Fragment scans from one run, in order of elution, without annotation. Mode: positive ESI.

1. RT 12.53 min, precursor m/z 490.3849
peak_mz Intensity
490.3919 100
100.1136 40
88.1139 21

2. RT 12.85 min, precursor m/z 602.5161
peak_mz Intensity
602.5189 100
212.1138 2
88.1133 58

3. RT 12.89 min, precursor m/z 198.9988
peak_mz Intensity
158.0132 22
157.9745 100
157.0964 13
130.9650 71
121.9654 11
116.9499 22
113.9849 15
98.9813 7
98.9629 22
62.9336 3
57.9427 5
57.9362 5

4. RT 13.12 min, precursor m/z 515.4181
peak_mz Intensity
515.4169 85
455.2220 100
437.2088 21
413.2614 15
329.2137 33
143.0152 26
102.1325 4
89.0048 3
88.1136 6

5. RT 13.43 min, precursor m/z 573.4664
peak_mz Intensity
573.4646 100
413.2708 4
59.0639 30

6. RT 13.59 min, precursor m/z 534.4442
peak_mz Intensity
534.4444 75
517.4135 67
517.3134 5
517.2316 44
499.2293 7
499.2041 2
439.1269 100
427.0918 42
411.0985 6
409.0907 2
397.0435 73
369.0085 7
331.2126 8
330.2207 11
145.0142 4
143.0170 6
88.1114 10

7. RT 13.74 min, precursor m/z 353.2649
peak_mz Intensity
353.2677 100
293.0265 4
280.0980 7
128.9519 8
85.0417 2

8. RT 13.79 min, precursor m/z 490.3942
peak_mz Intensity
490.3903 100
100.1134 97
88.1133 22

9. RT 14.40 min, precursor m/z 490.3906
peak_mz Intensity
490.3930 100
100.1120 49
88.1135 23

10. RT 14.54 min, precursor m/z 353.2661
peak_mz Intensity
353.2674 100
293.0988 12
293.0667 26
293.0450 6
293.0287 14
292.9926 13
292.9664 14
292.8753 20
280.1006 14
280.0936 6
272.9541 14
270.9640 19
270.1051 11
266.9949 11
256.9647 3
232.9405 8
232.9247 26
220.9601 3
183.0352 2
144.9239 8
135.0113 9
116.1368 2
88.1121 5
59.0631 3

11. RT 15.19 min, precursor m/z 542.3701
peak_mz Intensity
542.3746 88
507.3395 100
253.0493 15
235.0270 23
225.0049 34
222.9949 4
206.9943 4
196.9751 9

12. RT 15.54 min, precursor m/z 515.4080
peak_mz Intensity
515.4099 100
455.2269 88
437.2107 54
329.2155 7
161.0283 2
143.0166 19
115.0208 4
88.1114 3

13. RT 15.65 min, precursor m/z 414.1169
peak_mz Intensity
414.1180 9
378.9188 90
302.1473 12
102.1285 7
88.1129 100

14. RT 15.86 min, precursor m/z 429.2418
peak_mz Intensity
429.2415 100
376.9221 17
264.9985 7
262.9004 14
102.1284 7
88.1141 8

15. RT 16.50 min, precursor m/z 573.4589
peak_mz Intensity
573.4619 100
538.3176 9
513.1859 3
453.1792 3
59.0630 25

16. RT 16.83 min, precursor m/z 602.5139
peak_mz Intensity
602.5192 100
525.2270 3
212.1236 1
212.1133 2
88.1131 57

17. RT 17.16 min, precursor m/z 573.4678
peak_mz Intensity
573.4689 100
59.0629 22

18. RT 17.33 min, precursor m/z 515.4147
peak_mz Intensity
515.4159 100
455.2273 73
437.2097 18
437.1941 6
413.2755 3
357.1498 5
329.2153 37
143.0156 29
102.1310 4
88.1142 10

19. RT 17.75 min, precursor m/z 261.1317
peak_mz Intensity
242.9681 6
220.0557 4
201.0500 10
201.0148 15
201.0020 5
200.9707 13
180.9773 22
160.0346 23
159.9966 15
159.9723 6
159.0315 16
159.0036 5
158.9920 5
141.0364 5
141.0064 14
140.9632 32
140.0007 20
99.9792 27
98.9765 100

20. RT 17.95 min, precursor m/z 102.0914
peak_mz Intensity
102.0939 100
74.1002 3
72.0820 2
60.0840 9
60.0478 87
58.0680 5

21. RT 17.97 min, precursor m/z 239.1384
peak_mz Intensity
239.1371 100
194.9266 14
163.0735 20
112.9197 5

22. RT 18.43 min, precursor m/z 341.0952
peak_mz Intensity
341.0963 100
296.9586 4
296.9460 12
280.9773 8
280.9238 17
280.9040 8
258.9689 22
236.9266 12
219.0234 2
218.9653 12
214.9554 20
210.8686 7
194.9252 5
167.0820 4
159.0016 4
158.9029 6
154.9355 3
152.0618 9
132.9240 3
130.9364 5
112.9225 4
98.9874 3

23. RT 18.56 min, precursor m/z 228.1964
peak_mz Intensity
228.1992 17
211.1306 25
211.0947 90
193.1621 16
175.1434 22
167.9643 7
165.0884 22
149.0625 100
127.9561 32
127.0851 6
104.9925 23
98.9762 6
95.0860 17
55.0562 8

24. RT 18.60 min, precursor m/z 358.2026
peak_mz Intensity
358.2008 10
341.0934 97
298.9521 5
274.9807 6
265.0686 3
256.9646 100
229.0367 2
228.0929 3
214.9510 3
165.0717 2
152.0603 3
128.9526 2
98.9745 5

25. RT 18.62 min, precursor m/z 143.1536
peak_mz Intensity
143.1547 100
125.1113 1
125.1042 2
125.0237 1
102.0923 21
101.1087 18
84.0827 11
83.0030 1
71.0467 1
60.0475 9
59.0647 21

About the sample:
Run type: standard
Method: positive ion mode
Material: lipid standards
Project: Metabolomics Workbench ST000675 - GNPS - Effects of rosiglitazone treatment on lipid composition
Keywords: Metabolomics Workbench, ST000675, MS analysis
Repository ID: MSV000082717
